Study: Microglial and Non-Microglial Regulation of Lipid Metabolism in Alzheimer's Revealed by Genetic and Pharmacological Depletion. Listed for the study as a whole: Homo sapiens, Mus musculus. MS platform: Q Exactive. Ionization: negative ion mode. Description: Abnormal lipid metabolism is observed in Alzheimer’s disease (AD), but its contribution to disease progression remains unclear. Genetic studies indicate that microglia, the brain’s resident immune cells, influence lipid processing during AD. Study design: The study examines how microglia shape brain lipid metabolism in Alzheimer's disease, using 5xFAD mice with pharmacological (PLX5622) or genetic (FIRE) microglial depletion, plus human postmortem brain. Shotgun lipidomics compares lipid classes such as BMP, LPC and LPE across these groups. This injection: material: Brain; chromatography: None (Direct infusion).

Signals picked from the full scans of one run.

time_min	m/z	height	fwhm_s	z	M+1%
1.70	832.517	5.7e4	19	-	-
1.70	858.923	5.3e4	9	-	-
1.70	946.577	4.6e4	5	-	-
1.70	760.483	4.6e4	24	-	-
1.70	532.296	4.6e4	43	-	-
1.70	898.485	4.5e4	19	-	-
1.70	800.929	4.2e4	8	-	-
1.71	942.921	9.6e4	3	-	-
1.71	921.612	6.7e4	9	-	-
1.74	877.528	4.6e4	34	-	-
1.76	559.406	6.1e4	9	-	-
1.76	952.927	4.4e4	15	-	-
1.76	987.915	4.3e4	4	-	-
1.78	767.934	4.7e4	3	-	-
1.79	776.547	1.3e5	12	-	-
1.81	544.369	5.1e4	5	-	-
1.84	821.465	5.1e4	8	-	-
1.84	715.566	4.3e4	5	-	-
1.84	944.507	4.3e4	21	-	-
1.85	682.474	8.1e4	19	-	-
1.85	858.923	6.3e4	10	-	-
1.85	675.938	6.1e4	7	-	-
1.85	776.476	5.0e4	4	-	-
1.85	844.484	4.7e4	17	-	-
1.85	859.621	4.6e4	29	-	-
1.85	975.917	4.6e4	6	-	-
1.85	884.444	4.5e4	25	-	-
1.85	795.593	4.5e4	4	-	-
1.86	740.496	9.3e4	8	-	-
1.86	795.529	7.7e4	6	-	-
1.86	910.549	4.8e4	19	-	-
1.86	746.557	4.4e4	4	-	-
1.88	812.533	1.4e5	16	-	-
1.88	780.408	5.4e4	4	-	-
1.88	767.934	4.8e4	3	-	-
1.88	545.318	4.8e4	3	-	-
1.88	681.500	4.6e4	26	-	-
1.88	752.556	4.6e4	17	-	-
1.88	833.517	4.5e4	3	-	-
1.88	848.516	4.4e4	12	-	-
1.88	875.924	8.6e4	8	-	-
1.88	776.939	6.1e4	34	-	-
1.89	751.425	5.6e4	4	-	-
1.89	801.481	5.6e4	29	-	-
1.89	747.432	4.9e4	13	-	-
1.90	892.642	7.3e4	30	-	-
1.90	779.477	5.1e4	126	-	-
1.90	718.535	4.6e4	9	-	-
1.90	792.564	4.5e4	13	-	-
1.93	726.942	4.6e4	29	-	-
1.94	798.555	2.4e5	19	-	-
1.94	863.561	8.5e4	9	-	-
1.94	754.493	5.2e4	37	-	-
1.94	850.519	5.2e4	23	-	-
1.94	741.500	4.7e4	20	-	-
1.94	717.937	4.5e4	4	-	-
1.94	814.719	4.4e4	4	-	-
1.94	834.575	4.4e4	3	-	-
1.94	659.943	1.1e5	3	-	-
1.94	768.512	7.7e4	13	-	-
1.95	656.572	4.5e4	24	-	-
1.96	776.555	1.5e5	13	-	-
1.96	781.473	5.2e4	32	-	-
2.00	632.445	4.8e4	31	-	-
2.01	861.592	5.8e4	31	-	-
2.01	576.951	5.1e4	14	-	-
2.02	850.506	5.2e4	8	-	-
2.02	718.526	4.9e4	7	-	-
2.04	839.635	5.6e4	29	-	-
2.06	724.429	5.4e4	29	-	-
2.09	730.562	5.5e4	13	-	-
2.09	880.605	5.4e4	14	-	-
2.09	783.529	5.1e4	26	-	-
2.09	830.624	4.6e4	6	-	-
2.10	787.526	1.9e5	21	-	-
2.10	832.516	7.2e4	13	1	44
2.10	760.483	5.3e4	15	-	-
2.10	524.296	5.1e4	43	-	-
2.10	542.949	4.8e4	24	-	-
2.10	872.633	4.6e4	34	-	-
2.10	898.485	4.5e4	5	-	-
2.10	855.520	4.4e4	13	1	85
2.13	765.536	6.1e4	27	-	-
2.13	792.564	4.8e4	13	-	-
2.14	817.931	5.3e4	5	-	-
2.15	787.526	1.6e5	3	-	-
2.15	831.523	7.8e4	6	-	-
2.15	793.556	8.8e4	12	-	-
2.15	759.936	5.1e4	17	-	-
2.15	921.845	5.0e4	12	-	-
2.16	760.944	4.4e4	7	-	-
2.17	558.403	1.8e5	4	1	27
2.17	542.371	8.8e4	4	-	-
2.20	752.556	5.4e4	10	-	-
2.20	724.429	5.1e4	4	-	-
2.20	904.513	4.3e4	21	-	-
2.25	800.561	4.5e4	4	-	-
2.27	726.942	5.8e4	20	-	-
2.27	776.939	4.9e4	16	-	-
2.27	688.946	4.5e4	14	-	-
